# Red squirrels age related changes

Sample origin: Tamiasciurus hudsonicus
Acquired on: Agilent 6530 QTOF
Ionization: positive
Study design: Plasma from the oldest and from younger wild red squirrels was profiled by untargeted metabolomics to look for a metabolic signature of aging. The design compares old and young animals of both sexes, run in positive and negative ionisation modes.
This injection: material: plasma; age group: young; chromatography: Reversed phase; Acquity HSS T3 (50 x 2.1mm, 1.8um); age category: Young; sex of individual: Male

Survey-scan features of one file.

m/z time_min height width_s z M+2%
143.960 0.50 6.9e3 3 - -
141.003 0.51 5.5e3 3 - -
184.986 0.51 5.5e3 4 - -
128.019 0.51 4.2e3 3 - -
142.098 0.51 3.6e3 5 - -
99.975 0.51 3.4e3 3 - -
114.987 0.51 3.0e3 3 - -
203.223 0.52 8.6e3 3 - -
70.065 0.52 3.2e3 3 - -
116.071 0.53 1.7e4 2 - -
130.086 0.53 1.0e4 2 - -
115.086 0.53 9.4e3 2 - -
64.016 0.53 4.4e3 3 - -
155.079 0.53 8.9e3 4 - -
169.095 0.53 8.0e3 3 - -
272.944 0.53 7.3e3 2 - -
204.957 0.53 4.6e3 2 - -
340.933 0.53 3.2e3 2 - -
177.061 0.54 1.0e4 4 - -
313.036 0.54 9.8e3 3 - -
327.052 0.54 9.5e3 3 1 -
516.998 0.54 6.5e3 3 - -
408.919 0.54 5.7e3 2 - -
245.048 0.54 4.3e3 3 - -
449.010 0.54 3.9e3 3 - -
476.905 0.54 3.6e3 2 - -
680.869 0.54 3.6e3 2 - -
463.026 0.54 3.5e3 2 - -
584.983 0.54 3.5e3 3 - -
544.894 0.54 3.5e3 3 - -
381.023 0.54 3.4e3 2 - -
612.883 0.54 3.3e3 2 - -
652.973 0.54 3.0e3 3 - -
872.831 0.55 1.0e4 2 - -
650.851 0.55 6.8e3 2 - -
531.013 0.55 4.6e3 3 - -
771.346 0.55 3.5e3 2 - -
805.348 0.55 3.1e3 2 - -
941.322 0.55 3.0e3 2 - -
446.888 0.56 1.7e4 3 - -
378.901 0.56 1.6e4 3 - -
514.875 0.56 1.1e4 2 - -
174.938 0.56 9.9e3 3 - -
582.863 0.56 9.7e3 2 - -
718.842 0.56 9.4e3 2 - -
106.951 0.56 8.3e3 3 - -
310.914 0.56 6.3e3 3 - -
352.897 0.57 1.9e4 2 - -
354.895 0.57 6.9e3 2 - -
232.897 0.58 2.0e4 2 - -
410.855 0.58 1.4e4 2 - -
342.869 0.58 9.4e3 2 - -
412.852 0.58 9.3e3 2 - -
402.824 0.58 7.8e3 3 - -
234.894 0.58 7.3e3 3 - -
344.865 0.58 6.7e3 2 - -
470.812 0.58 5.9e3 2 - -
148.935 0.58 5.8e3 3 - -
538.799 0.58 5.7e3 2 - -
468.813 0.58 5.4e3 3 - -
528.768 0.58 4.6e3 3 - -
274.881 0.59 6.1e3 3 - -
200.042 0.59 5.3e3 2 - -
518.740 0.59 3.6e3 3 - -
450.753 0.59 4.6e3 3 - -
576.700 0.59 3.5e3 3 - -
440.725 0.59 3.5e3 3 - -
296.066 0.60 2.0e4 2 - -
208.890 0.60 1.6e4 3 - -
264.852 0.60 8.3e3 3 - -
266.850 0.60 7.1e3 3 - -
392.796 0.60 6.6e3 3 - -
222.867 0.60 5.5e3 3 - -
390.797 0.60 5.3e3 3 - -
324.809 0.60 4.8e3 3 - -
382.766 0.60 4.4e3 2 - -
224.865 0.60 3.6e3 3 - -
112.896 0.60 3.0e3 3 - -
96.922 0.61 1.1e4 3 - -
394.792 0.61 3.6e3 3 - -
384.762 0.61 3.0e3 3 - -
220.043 0.64 1.4e4 3 - -
378.906 0.64 1.1e4 2 - -
279.172 0.64 3.1e3 4 - -
262.990 0.64 1.6e4 3 - -
223.071 0.64 1.1e4 3 - -
114.046 0.64 8.2e3 3 - -
241.080 0.64 5.3e3 3 - -
380.903 0.64 4.7e3 2 - -
58.050 0.64 4.5e3 4 - -
163.093 0.64 3.3e3 2 - -
181.009 0.65 1.3e4 2 - -
59.057 0.65 6.2e3 2 - -
145.028 0.65 4.9e3 3 - -
183.063 0.65 3.7e3 2 - -
194.017 0.65 3.6e3 3 - -
249.135 0.66 1.8e4 3 - -
90.037 0.66 1.3e4 3 - -
178.983 0.66 1.1e4 3 - -
129.045 0.66 4.8e3 3 - -
